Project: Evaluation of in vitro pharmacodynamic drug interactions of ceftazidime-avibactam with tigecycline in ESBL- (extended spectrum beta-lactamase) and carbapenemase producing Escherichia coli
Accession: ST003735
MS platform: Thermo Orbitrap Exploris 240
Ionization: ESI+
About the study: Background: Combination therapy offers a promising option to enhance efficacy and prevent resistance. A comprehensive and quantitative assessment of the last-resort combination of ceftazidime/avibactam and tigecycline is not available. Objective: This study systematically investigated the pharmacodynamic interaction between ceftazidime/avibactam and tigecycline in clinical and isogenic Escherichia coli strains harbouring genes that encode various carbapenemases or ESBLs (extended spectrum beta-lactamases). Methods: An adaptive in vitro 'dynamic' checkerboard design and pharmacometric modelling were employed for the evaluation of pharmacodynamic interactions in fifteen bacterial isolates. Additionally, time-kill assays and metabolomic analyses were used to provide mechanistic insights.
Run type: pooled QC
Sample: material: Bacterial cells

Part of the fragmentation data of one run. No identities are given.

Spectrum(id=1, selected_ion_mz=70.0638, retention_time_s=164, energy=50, mass=[70.0650, 43.0541, 41.0384, 51.0191, 59.8930], intensity=[1000, 21, 9, 9, 7])

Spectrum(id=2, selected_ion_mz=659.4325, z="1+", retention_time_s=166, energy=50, mass=[70.0650, 610.2108, 286.3312, 107.9206], intensity=[1000, 210, 186, 182])

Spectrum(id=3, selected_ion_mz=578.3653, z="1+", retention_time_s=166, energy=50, mass=[70.0651, 86.0964, 120.0806, 330.9509, 99.0195, 191.2208], intensity=[1000, 813, 438, 371, 360, 356])

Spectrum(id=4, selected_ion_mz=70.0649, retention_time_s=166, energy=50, mass=[70.0650, 43.0540], intensity=[1000, 13])

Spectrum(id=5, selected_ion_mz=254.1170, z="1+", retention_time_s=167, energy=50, mass=[254.1177, 110.0711, 210.1276, 226.1242, 111.0750, 208.1123, 180.0804, 226.1571, 119.0354, 86.0970], intensity=[1000, 50, 50, 45, 37, 34, 29, 24, 22, 21])

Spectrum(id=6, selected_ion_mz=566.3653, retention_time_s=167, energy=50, mass=[228.4182, 70.0652, 62.2923, 105.1479, 303.2924], intensity=[1000, 197, 191, 168, 146])

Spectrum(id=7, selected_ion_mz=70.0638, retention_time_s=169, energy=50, mass=[70.0650, 43.0541, 41.9527], intensity=[1000, 9, 7])

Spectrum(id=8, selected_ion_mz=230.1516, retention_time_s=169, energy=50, mass=[70.0650, 71.0683, 86.0962, 72.0807], intensity=[1000, 513, 37, 32])

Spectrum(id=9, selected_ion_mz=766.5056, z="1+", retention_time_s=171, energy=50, mass=[490.3121, 493.1967, 161.1440, 201.0964], intensity=[1000, 943, 848, 815])

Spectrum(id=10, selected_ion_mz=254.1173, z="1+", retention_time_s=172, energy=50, mass=[254.1174, 110.0713, 111.0747, 210.1284, 70.0651, 226.1244, 113.1480, 209.1265], intensity=[1000, 71, 51, 48, 47, 31, 25, 25])

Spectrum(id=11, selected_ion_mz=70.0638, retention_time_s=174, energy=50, mass=[70.0650, 68.0495], intensity=[1000, 13])

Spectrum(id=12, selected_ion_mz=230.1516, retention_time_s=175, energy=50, mass=[70.0650, 71.0683, 86.0963], intensity=[1000, 530, 37])

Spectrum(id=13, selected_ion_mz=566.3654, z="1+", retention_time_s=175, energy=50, mass=[235.9419, 494.7959, 251.1526, 474.2999], intensity=[1000, 987, 965, 916])

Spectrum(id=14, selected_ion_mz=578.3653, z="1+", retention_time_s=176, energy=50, mass=[70.0650, 86.0965, 161.9094, 430.0638, 105.0275], intensity=[1000, 357, 279, 257, 257])

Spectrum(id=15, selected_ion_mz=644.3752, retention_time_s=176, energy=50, mass=[70.0650, 110.0709, 251.1514, 86.0965, 632.0344, 527.5831, 326.8037, 282.1431, 419.6648], intensity=[1000, 643, 620, 403, 390, 356, 346, 328, 313])

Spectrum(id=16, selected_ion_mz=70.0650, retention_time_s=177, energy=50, mass=[70.0650, 43.0541], intensity=[1000, 9])

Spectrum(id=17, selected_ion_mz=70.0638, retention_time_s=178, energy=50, mass=[70.0650, 53.9394], intensity=[1000, 8])

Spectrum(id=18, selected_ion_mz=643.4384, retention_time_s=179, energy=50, mass=[70.0651, 183.1481, 86.0965, 276.9254], intensity=[1000, 298, 213, 172])

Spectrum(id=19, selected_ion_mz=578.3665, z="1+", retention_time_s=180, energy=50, mass=[228.4169, 70.0650, 120.0811, 453.3409, 283.6397, 78.6264], intensity=[1000, 808, 155, 133, 128, 123])

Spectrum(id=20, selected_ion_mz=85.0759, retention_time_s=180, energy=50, mass=[85.0759, 68.0492], intensity=[1000, 49])

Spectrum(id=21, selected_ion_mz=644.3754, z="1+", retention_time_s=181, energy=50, mass=[110.0713, 251.1494, 70.0652, 202.0838, 143.9962, 202.2216, 542.3309, 388.3921, 465.0163, 191.0983], intensity=[1000, 906, 589, 481, 443, 438, 429, 419, 416, 382])

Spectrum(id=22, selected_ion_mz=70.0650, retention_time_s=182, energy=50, mass=[70.0650, 68.0495], intensity=[1000, 11])

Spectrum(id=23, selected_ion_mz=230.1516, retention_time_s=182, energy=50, mass=[70.0650, 71.0683, 86.0963], intensity=[1000, 528, 39])

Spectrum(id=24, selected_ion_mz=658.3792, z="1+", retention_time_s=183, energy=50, mass=[228.4049, 70.0652, 136.0761, 228.4362, 341.9937], intensity=[1000, 415, 385, 363, 198])

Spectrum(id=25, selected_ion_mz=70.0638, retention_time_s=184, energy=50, mass=[70.0650, 43.0542], intensity=[1000, 10])

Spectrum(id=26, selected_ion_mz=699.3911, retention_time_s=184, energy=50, mass=[229.1545, 116.0704, 86.0965, 665.2646], intensity=[1000, 855, 416, 90])

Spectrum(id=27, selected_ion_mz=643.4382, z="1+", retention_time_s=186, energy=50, mass=[185.8107, 382.8479, 239.2393, 208.1296], intensity=[1000, 952, 915, 886])

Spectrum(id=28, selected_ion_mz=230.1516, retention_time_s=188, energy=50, mass=[70.0650, 71.0683], intensity=[1000, 533])

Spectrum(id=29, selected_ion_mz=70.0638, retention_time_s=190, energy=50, mass=[70.0650, 43.0539], intensity=[1000, 11])

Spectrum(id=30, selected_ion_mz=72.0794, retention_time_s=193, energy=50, mass=[72.0807, 55.0541, 57.0572], intensity=[1000, 181, 24])

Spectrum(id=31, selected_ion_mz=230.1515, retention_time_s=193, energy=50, mass=[70.0650, 71.0683, 86.0962], intensity=[1000, 516, 34])

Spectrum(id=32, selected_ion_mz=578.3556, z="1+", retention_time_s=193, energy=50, mass=[70.0651, 228.4072, 72.0808, 289.7033, 101.1652, 211.7244, 73.6612], intensity=[1000, 545, 251, 223, 211, 204, 184])

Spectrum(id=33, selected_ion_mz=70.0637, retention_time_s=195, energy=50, mass=[70.0650, 43.0542, 52.9378], intensity=[1000, 12, 7])

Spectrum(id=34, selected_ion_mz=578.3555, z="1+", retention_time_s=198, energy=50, mass=[70.0650, 72.0805, 382.6935, 189.0030, 531.3766], intensity=[1000, 323, 315, 268, 267])

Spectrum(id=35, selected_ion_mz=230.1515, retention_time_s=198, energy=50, mass=[70.0650, 71.0683, 86.0964], intensity=[1000, 516, 40])

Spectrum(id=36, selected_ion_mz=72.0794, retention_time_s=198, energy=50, mass=[72.0807, 55.0541, 57.0572], intensity=[1000, 563, 74])

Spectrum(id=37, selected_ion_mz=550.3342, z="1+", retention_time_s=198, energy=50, mass=[228.4278, 228.3961, 63.5238, 169.1326], intensity=[1000, 278, 93, 80])

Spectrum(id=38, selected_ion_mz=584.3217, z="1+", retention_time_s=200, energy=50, mass=[70.0653, 86.0604, 119.0622, 309.1252, 70.9467], intensity=[1000, 986, 913, 762, 752])

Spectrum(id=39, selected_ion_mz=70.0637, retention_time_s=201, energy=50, mass=[70.0650, 54.0824], intensity=[1000, 6])

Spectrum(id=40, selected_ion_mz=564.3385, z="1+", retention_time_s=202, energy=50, mass=[228.4269, 70.0652, 100.1162, 68.6246], intensity=[1000, 747, 220, 201])

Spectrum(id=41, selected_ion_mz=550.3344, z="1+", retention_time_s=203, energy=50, mass=[425.9486, 266.1451, 423.1431, 320.0659], intensity=[1000, 856, 810, 799])

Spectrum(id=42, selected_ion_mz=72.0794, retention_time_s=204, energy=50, mass=[72.0807, 55.0541, 57.0572], intensity=[1000, 990, 144])

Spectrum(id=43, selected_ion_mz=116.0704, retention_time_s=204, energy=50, mass=[70.0650, 116.0705], intensity=[1000, 190])

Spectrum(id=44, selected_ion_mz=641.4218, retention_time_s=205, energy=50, mass=[70.0651, 72.0806, 198.8533, 97.9377], intensity=[1000, 491, 244, 221])

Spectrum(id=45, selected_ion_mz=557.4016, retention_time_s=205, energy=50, mass=[70.0650, 242.1862, 72.0805, 225.1592], intensity=[1000, 650, 491, 406])

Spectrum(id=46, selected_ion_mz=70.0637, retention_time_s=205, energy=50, mass=[70.0650, 43.0542, 68.0492], intensity=[1000, 12, 11])

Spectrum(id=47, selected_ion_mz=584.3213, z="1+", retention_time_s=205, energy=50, mass=[228.4169, 129.0153, 103.7298], intensity=[1000, 206, 181])

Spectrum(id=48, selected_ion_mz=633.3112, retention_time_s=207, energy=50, mass=[72.0808, 171.1489, 86.0964, 70.0647], intensity=[1000, 405, 343, 143])

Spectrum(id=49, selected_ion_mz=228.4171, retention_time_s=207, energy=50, mass=[70.0651, 86.0964], intensity=[1000, 31])

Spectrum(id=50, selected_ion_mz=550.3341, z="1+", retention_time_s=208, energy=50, mass=[110.0722, 235.1184, 340.6856, 274.9297], intensity=[1000, 938, 749, 677])

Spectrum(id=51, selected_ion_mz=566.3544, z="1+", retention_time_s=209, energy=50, mass=[228.4173, 121.4559, 272.4781, 212.4659, 216.0889], intensity=[1000, 99, 95, 91, 90])

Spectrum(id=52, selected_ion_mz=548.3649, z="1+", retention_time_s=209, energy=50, mass=[159.1119, 370.3502, 395.3589, 72.0811, 61.8905], intensity=[1000, 926, 871, 750, 706])

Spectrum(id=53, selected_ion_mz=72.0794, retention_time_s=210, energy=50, mass=[55.0541, 72.0806, 57.0572], intensity=[1000, 927, 152])

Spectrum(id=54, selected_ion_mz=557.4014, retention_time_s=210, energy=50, mass=[242.1866, 86.0965, 70.0653, 225.1594, 72.0812, 75.9237, 399.4486, 224.8064, 84.0808, 279.3270], intensity=[1000, 771, 637, 622, 502, 388, 386, 381, 365, 357])

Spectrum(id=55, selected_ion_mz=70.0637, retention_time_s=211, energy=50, mass=[70.0650, 43.0541], intensity=[1000, 11])

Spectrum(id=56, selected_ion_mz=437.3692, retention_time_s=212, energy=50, mass=[228.4176, 104.1069, 345.1425], intensity=[1000, 521, 90])

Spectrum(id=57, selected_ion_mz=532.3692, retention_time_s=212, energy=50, mass=[86.0965, 228.4235, 72.0806, 62.6457, 259.7073, 201.3607, 62.6685, 62.2272, 70.3538, 83.2332], intensity=[1000, 844, 586, 382, 355, 336, 335, 328, 325, 311])

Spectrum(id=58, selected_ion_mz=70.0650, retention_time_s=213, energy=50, mass=[70.0650, 43.0542], intensity=[1000, 12])

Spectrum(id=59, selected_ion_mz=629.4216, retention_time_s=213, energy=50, mass=[228.4101, 70.0649, 228.4579, 228.3549, 393.3690, 343.0774], intensity=[1000, 315, 281, 193, 153, 149])

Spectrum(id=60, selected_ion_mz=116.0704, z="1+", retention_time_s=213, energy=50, mass=[70.0650, 116.0705], intensity=[1000, 189])
